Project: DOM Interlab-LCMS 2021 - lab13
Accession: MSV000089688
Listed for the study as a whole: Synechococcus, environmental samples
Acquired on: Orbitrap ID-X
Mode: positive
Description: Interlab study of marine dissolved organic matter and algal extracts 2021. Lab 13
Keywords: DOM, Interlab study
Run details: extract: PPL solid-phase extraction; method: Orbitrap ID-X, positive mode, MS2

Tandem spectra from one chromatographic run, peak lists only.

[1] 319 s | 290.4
m/z, norm. int.
124.2, 4
163.2, 100
173.3, 4
187.3, 6
202.3, 4
216.3, 5
220.3, 4
233.3, 4
233.4, 6
234.3, 7
248.4, 8
252.4, 5
261.4, 46
262.4, 10
275.4, 7
276.4, 11

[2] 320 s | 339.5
m/z, norm. int.
88.1, 10
124.2, 2
175.3, 2
203.3, 4
251.4, 32
252.4, 3
265.4, 8
280.4, 3
293.4, 2
307.4, 2
309.5, 7
322.4, 2
324.5, 32
325.5, 4
339.5, 3
339.5, 100

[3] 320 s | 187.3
m/z, norm. int.
55.1, 3
67.1, 8
79.1, 28
81.2, 41
95.2, 77
105.2, 19
123.2, 100
141.2, 13
151.2, 19
169.3, 10
187.3, 8

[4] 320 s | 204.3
m/z, norm. int.
67.1, 2
79.1, 17
81.2, 32
95.2, 48
101.1, 2
105.2, 14
123.2, 100
141.2, 32
151.2, 29
169.3, 27
173.5, 6
187.3, 74
204.3, 4
204.3, 5
204.3, 6
204.3, 52
204.4, 13

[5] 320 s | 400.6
m/z, norm. int.
259.4, 24
273.4, 25
291.4, 25
301.4, 24
305.4, 28
319.4, 12
319.4, 43
323.4, 23
333.4, 24
337.5, 36
347.4, 10
347.5, 49
347.5, 29
365.4, 17
365.5, 100
365.5, 31
383.5, 68
400.6, 24
400.6, 47

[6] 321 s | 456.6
m/z, norm. int.
331.4, 12
345.4, 24
359.5, 26
359.5, 21
363.5, 33
373.5, 16
377.5, 48
387.5, 25
391.5, 34
395.5, 42
405.5, 9
405.5, 58
405.6, 47
409.5, 22
423.5, 9
423.5, 100
423.6, 62
424.5, 21
441.6, 56
441.6, 28

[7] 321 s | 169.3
m/z, norm. int.
55.1, 4
55.1, 5
67.1, 21
69.1, 3
79.1, 28
81.1, 2
81.2, 41
95.1, 40
95.2, 69
97.2, 4
105.2, 13
109.2, 40
111.2, 6
123.2, 100
127.2, 6
128.2, 10
141.2, 4
151.2, 17
169.2, 5
169.3, 18

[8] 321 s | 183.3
m/z, norm. int.
55.1, 8
57.0, 4
67.1, 9
71.1, 27
73.0, 3
79.1, 36
81.1, 4
81.2, 8
85.1, 6
95.1, 9
95.2, 17
99.1, 100
101.1, 3
109.2, 8
114.1, 21
119.1, 3
119.2, 23
121.2, 11
123.2, 5
123.2, 39
132.1, 5
137.2, 40
142.1, 5
151.2, 5
165.3, 63
183.3, 28
183.3, 19
183.4, 14

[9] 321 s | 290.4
m/z, norm. int.
99.1, 16
101.2, 19
105.1, 5
109.2, 20
111.2, 15
121.2, 11
127.2, 28
139.2, 17
167.3, 18
168.3, 31
169.3, 100
185.3, 12
227.4, 30
273.4, 15
290.4, 31
290.5, 21
290.5, 13

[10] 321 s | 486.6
m/z, norm. int.
173.5, 49
327.6, 27
361.5, 25
375.5, 28
385.5, 12
389.5, 27
393.5, 13
393.5, 24
407.5, 42
417.6, 34
421.5, 31
425.6, 29
435.6, 75
435.6, 52
453.6, 21
453.6, 100
453.6, 39
454.6, 32
470.7, 17
471.6, 39
471.7, 35

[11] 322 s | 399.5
m/z, norm. int.
259.4, 20
273.4, 20
275.4, 23
305.4, 22
319.4, 44
337.5, 42
347.5, 50
347.5, 19
364.5, 23
365.4, 26
365.5, 100
365.5, 28
382.5, 25
382.5, 40
383.5, 75
399.6, 40
399.6, 33

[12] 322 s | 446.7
m/z, norm. int.
87.1, 24
89.1, 64
103.1, 100
131.2, 9
133.2, 49
147.2, 12
175.3, 10
177.3, 18
191.3, 7
235.4, 9
365.5, 7
383.6, 7
393.5, 8
393.5, 7
411.5, 14
411.6, 8
429.7, 62
430.7, 10
446.6, 7
446.7, 18
446.7, 17

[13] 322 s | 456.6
m/z, norm. int.
173.5, 22
343.4, 14
343.5, 22
357.5, 32
375.5, 30
375.5, 42
385.5, 23
389.5, 18
389.5, 20
393.5, 32
393.5, 28
403.5, 36
403.5, 62
407.5, 16
421.5, 64
421.6, 100
439.6, 43
439.6, 51
456.6, 75
456.7, 18

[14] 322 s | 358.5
m/z, norm. int.
86.2, 65
116.2, 30
144.2, 40
146.3, 37
157.3, 33
176.3, 65
177.3, 27
205.3, 27
215.3, 42
247.3, 36
265.3, 18
265.4, 36
279.4, 59
307.4, 64
325.4, 34
325.5, 100
343.5, 27

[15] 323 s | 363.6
m/z, norm. int.
105.2, 4
119.2, 2
173.5, 3
264.5, 2
318.4, 2
319.5, 5
331.5, 3
345.5, 2
346.5, 3
346.5, 2
346.6, 2
363.5, 2
363.5, 19
363.6, 13
363.6, 22
363.6, 100

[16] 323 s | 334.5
m/z, norm. int.
124.2, 3
173.5, 4
176.3, 2
235.3, 2
241.3, 1
245.3, 1
293.4, 3
294.4, 2
299.4, 2
303.4, 4
316.5, 17
317.4, 1
317.4, 3
317.5, 3
317.5, 2
334.5, 4
334.5, 12
334.5, 100
334.6, 10

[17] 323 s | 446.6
m/z, norm. int.
87.1, 37
89.1, 63
103.1, 100
133.2, 60
235.4, 14
319.4, 7
333.4, 16
347.5, 19
351.5, 15
365.4, 7
365.5, 25
379.5, 17
383.5, 28
393.5, 31
393.5, 23
411.5, 52
411.6, 24
429.6, 24
429.7, 56
430.7, 8
446.6, 30
446.7, 39
446.7, 19

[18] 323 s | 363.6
m/z, norm. int.
95.2, 2
105.2, 2
119.2, 2
173.5, 5
246.4, 2
318.4, 2
319.5, 5
331.5, 3
345.5, 4
346.5, 4
346.5, 3
363.5, 4
363.5, 21
363.6, 16
363.6, 19
363.6, 100

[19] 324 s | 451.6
m/z, norm. int.
127.2, 3
173.5, 9
373.5, 7
391.5, 6
416.6, 7
417.5, 12
417.6, 8
419.6, 16
420.5, 7
433.6, 22
433.6, 8
434.6, 20
434.6, 10
435.6, 12
435.6, 7
451.6, 6
451.6, 50
451.7, 100
451.7, 16

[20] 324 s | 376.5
m/z, norm. int.
173.5, 6
235.3, 6
263.4, 9
281.4, 8
295.4, 9
309.4, 7
313.4, 6
323.4, 12
323.5, 5
341.4, 4
341.5, 16
359.5, 9
359.5, 8
376.5, 12
376.5, 46
376.6, 100
376.6, 21

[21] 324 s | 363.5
m/z, norm. int.
105.2, 2
119.2, 2
173.5, 4
304.4, 2
319.5, 3
331.5, 5
331.5, 2
345.5, 4
345.5, 2
346.5, 2
346.5, 3
363.5, 2
363.5, 18
363.6, 24
363.6, 23
363.6, 100

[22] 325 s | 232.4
m/z, norm. int.
69.1, 4
69.1, 33
79.1, 5
86.1, 4
87.1, 8
87.2, 3
96.2, 9
97.2, 5
114.2, 100
129.2, 19
146.3, 53
200.3, 13
214.4, 26
232.3, 3
232.4, 12
232.4, 24
232.4, 13

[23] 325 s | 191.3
m/z, norm. int.
61.9, 4
91.1, 25
105.2, 11
106.1, 39
117.2, 13
126.2, 4
128.1, 4
131.2, 49
133.2, 15
135.9, 4
143.2, 4
145.2, 19
145.2, 12
146.8, 4
146.8, 5
146.9, 8
149.2, 25
150.1, 11
150.2, 8
159.2, 10
181.8, 4
191.3, 15
191.3, 100
191.3, 61
191.3, 16
191.3, 21
191.3, 25
191.4, 12

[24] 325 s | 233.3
m/z, norm. int.
69.1, 26
70.1, 20
95.2, 64
108.1, 10
114.2, 58
115.2, 60
130.2, 17
145.2, 18
146.3, 26
147.3, 41
152.1, 7
173.3, 18
215.4, 31
233.3, 39
233.3, 17
233.4, 100
233.4, 19
233.4, 32

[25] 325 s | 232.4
m/z, norm. int.
69.1, 4
69.1, 36
79.1, 3
87.1, 8
96.2, 10
97.2, 5
106.1, 3
114.2, 100
127.2, 6
129.2, 23
146.3, 47
155.2, 5
200.3, 13
214.4, 32
232.3, 4
232.4, 22
232.4, 22
232.4, 23

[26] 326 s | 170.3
m/z, norm. int.
55.1, 14
55.1, 100
57.1, 24
67.1, 21
69.1, 7
79.1, 42
81.2, 19
83.2, 59
86.1, 14
93.2, 13
97.2, 64
107.2, 59
124.2, 39
125.2, 53
135.2, 25
142.3, 25
152.3, 13
170.3, 55

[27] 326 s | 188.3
m/z, norm. int.
55.1, 4
55.1, 35
57.1, 8
67.1, 10
69.1, 3
79.1, 16
81.2, 7
83.2, 29
97.2, 37
107.2, 36
114.2, 7
124.2, 16
125.2, 37
135.2, 21
142.3, 22
152.3, 17
153.2, 20
170.3, 100

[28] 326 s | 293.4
m/z, norm. int.
122.2, 10
124.2, 36
163.3, 5
187.3, 4
230.3, 5
233.4, 4
234.3, 4
247.4, 4
248.4, 13
261.4, 7
262.4, 6
275.4, 10
276.4, 6
293.4, 5
293.4, 100
293.5, 14

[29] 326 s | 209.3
m/z, norm. int.
81.1, 15
85.0, 26
86.0, 5
93.2, 7
95.1, 91
103.1, 3
105.2, 7
107.2, 7
109.2, 8
111.2, 7
126.1, 3
144.1, 4
149.2, 14
149.3, 9
151.2, 100
173.5, 8
177.2, 3
191.3, 8
209.3, 7
209.3, 11
209.3, 10
209.3, 9
209.4, 7

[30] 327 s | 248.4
m/z, norm. int.
55.1, 2
85.0, 3
85.1, 2
95.1, 2
99.1, 2
126.1, 2
127.2, 3
145.2, 3
173.5, 4
176.3, 2
188.3, 3
189.2, 2
202.3, 5
204.3, 2
216.3, 2
216.3, 2
230.3, 7
230.4, 2
248.3, 4
248.4, 24
248.4, 100
248.4, 73

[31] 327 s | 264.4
m/z, norm. int.
69.1, 3
109.2, 35
123.2, 15
127.2, 15
141.2, 12
169.3, 32
179.2, 12
183.3, 39
190.3, 10
204.3, 16
229.3, 21
232.3, 3
232.3, 23
246.4, 11
264.4, 55
264.4, 12
264.4, 47
264.5, 100

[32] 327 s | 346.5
m/z, norm. int.
173.5, 6
177.3, 3
233.3, 3
251.3, 4
265.4, 6
283.4, 5
293.4, 4
293.4, 3
311.4, 9
311.5, 3
315.4, 3
315.4, 3
329.4, 3
346.5, 14
346.5, 100
346.6, 32

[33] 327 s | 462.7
m/z, norm. int.
103.1, 16
173.5, 30
317.4, 12
331.4, 8
335.4, 13
349.5, 16
367.5, 15
381.5, 15
381.5, 13
395.5, 14
399.5, 14
409.5, 27
409.6, 35
427.5, 26
427.6, 35
431.6, 14
444.6, 21
445.6, 35
462.6, 46
462.7, 94
462.7, 100

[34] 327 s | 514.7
m/z, norm. int.
87.1, 27
89.1, 50
99.1, 24
133.2, 37
385.5, 13
403.5, 27
417.6, 27
431.5, 13
431.6, 26
435.6, 28
435.6, 26
445.6, 33
463.6, 44
463.6, 61
463.7, 15
464.6, 26
481.6, 12
481.6, 52
481.6, 52
481.7, 18
482.6, 24
498.7, 18
499.7, 37
499.8, 100
500.7, 18
500.8, 16

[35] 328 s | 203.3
m/z, norm. int.
55.1, 1
76.1, 1
115.2, 1
121.2, 4
146.2, 14
159.2, 3
160.3, 3
161.0, 1
173.5, 2
175.3, 9
185.3, 1
188.3, 11
203.3, 2
203.3, 3
203.3, 100
203.3, 2
203.4, 2
203.4, 2

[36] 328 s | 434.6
m/z, norm. int.
153.2, 10
177.2, 5
321.4, 9
335.4, 10
353.5, 13
367.5, 12
371.5, 9
375.5, 9
376.7, 6
381.5, 23
399.5, 24
403.5, 15
416.6, 12
417.5, 11
417.6, 27
434.6, 20
434.6, 46
434.6, 100
434.7, 34

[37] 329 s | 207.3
m/z, norm. int.
59.0, 5
85.0, 100
89.1, 28
91.1, 20
103.1, 22
103.1, 5
105.2, 20
119.2, 29
121.1, 10
126.1, 19
133.2, 14
144.1, 20
147.2, 30
155.2, 5
161.3, 22
173.5, 16
189.3, 11
207.3, 25
207.3, 15
207.3, 47
207.3, 29
207.3, 19
207.4, 29
207.4, 13

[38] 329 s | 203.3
m/z, norm. int.
55.0, 1
55.1, 2
62.1, 1
76.1, 1
83.2, 2
85.0, 1
100.9, 1
118.1, 1
121.2, 8
143.2, 1
146.2, 13
146.8, 1
146.9, 1
159.2, 3
160.3, 4
162.3, 4
173.5, 2
175.3, 10
188.3, 12
203.3, 2
203.3, 3
203.3, 100
203.3, 3
203.4, 2
203.4, 2

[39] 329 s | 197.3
m/z, norm. int.
55.1, 4
69.1, 4
81.2, 12
85.1, 11
95.2, 11
109.1, 2
109.2, 9
114.1, 4
115.1, 2
119.2, 17
123.2, 60
125.1, 5
133.2, 8
137.2, 100
137.2, 18
151.2, 10
151.3, 9
165.2, 8
173.5, 10
179.3, 16
180.0, 2
197.3, 89
197.3, 34
197.4, 8

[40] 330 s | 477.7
m/z, norm. int.
87.1, 8
89.1, 100
90.2, 23
95.1, 4
133.2, 71
134.2, 28
173.5, 14
177.3, 24
178.3, 13
221.4, 5
393.5, 4
416.7, 4
425.6, 6
446.6, 5
459.6, 6
459.7, 2
460.6, 7
460.7, 3
460.7, 81
461.7, 12
477.6, 7
477.7, 24
477.7, 28
477.7, 6
477.8, 15

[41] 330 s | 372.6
m/z, norm. int.
89.1, 30
103.1, 3
114.2, 8
117.2, 100
118.2, 5
133.2, 22
161.2, 12
177.3, 6
242.4, 10
259.5, 7
309.4, 4
319.4, 4
337.5, 9
340.4, 3
355.5, 7
355.5, 26
356.6, 5
372.6, 11
372.7, 33

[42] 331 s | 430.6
m/z, norm. int.
289.4, 20
317.4, 24
331.4, 25
335.4, 8
335.4, 30
349.5, 46
363.5, 30
367.5, 39
377.5, 9
377.5, 53
377.5, 26
381.5, 23
395.5, 22
395.5, 100
395.6, 26
412.7, 21
413.6, 53
430.6, 27
430.6, 19
430.7, 50
430.7, 15

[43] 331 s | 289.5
m/z, norm. int.
69.1, 6
84.1, 37
86.2, 100
116.2, 4
144.2, 15
146.3, 81
184.3, 5
212.3, 12
257.4, 9
272.4, 13
289.4, 6
289.5, 14

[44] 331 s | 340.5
m/z, norm. int.
80.1, 12
88.1, 68
95.2, 13
103.1, 11
175.3, 16
202.3, 13
203.3, 28
208.3, 17
250.4, 13
280.4, 26
322.4, 10
322.5, 12
323.4, 10
340.5, 14
340.5, 100
340.5, 69
340.6, 12

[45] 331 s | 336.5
m/z, norm. int.
84.2, 2
231.3, 2
259.4, 2
276.4, 2
277.4, 2
305.4, 3
305.5, 3
318.4, 2
318.5, 4
319.4, 3
320.5, 2
336.4, 2
336.5, 9
336.5, 11
336.6, 100
336.6, 4

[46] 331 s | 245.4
m/z, norm. int.
55.1, 8
72.2, 100
86.2, 33
146.3, 51
185.3, 2
245.4, 5
245.4, 6

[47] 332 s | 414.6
m/z, norm. int.
301.4, 24
315.4, 25
319.4, 10
319.4, 33
333.4, 22
333.5, 43
347.4, 9
347.5, 24
351.5, 25
351.5, 28
361.5, 55
365.4, 13
379.5, 44
379.5, 100
380.5, 19
397.5, 34
397.5, 52
414.6, 29
414.6, 28

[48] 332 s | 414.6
m/z, norm. int.
103.1, 11
275.4, 21
289.4, 20
303.4, 27
303.4, 22
307.4, 22
321.4, 36
331.4, 16
335.4, 56
335.5, 28
349.4, 28
353.5, 51
363.5, 47
363.5, 45
367.5, 22
381.5, 100
381.5, 50
399.5, 54

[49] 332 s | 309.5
m/z, norm. int.
84.1, 17
86.2, 28
120.2, 100
121.2, 8
136.2, 14
137.2, 7
179.2, 15
180.3, 67
186.3, 8
196.3, 28
232.3, 7
277.4, 6
292.4, 13
309.5, 20
309.5, 29
309.5, 12

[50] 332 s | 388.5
m/z, norm. int.
86.2, 18
173.5, 15
176.3, 22
247.3, 15
275.4, 15
293.4, 23
307.4, 26
321.4, 15
325.5, 19
335.4, 29
335.5, 15
353.5, 50
371.5, 24
388.6, 22
388.6, 100
388.6, 52

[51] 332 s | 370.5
m/z, norm. int.
85.1, 29
185.2, 29
199.3, 40
203.2, 22
247.3, 42
261.4, 41
275.4, 43
289.4, 54
289.4, 33
307.4, 49
317.5, 49
335.4, 100
335.5, 60
353.5, 74
353.5, 50
370.5, 59
370.6, 64
370.6, 80
370.6, 49
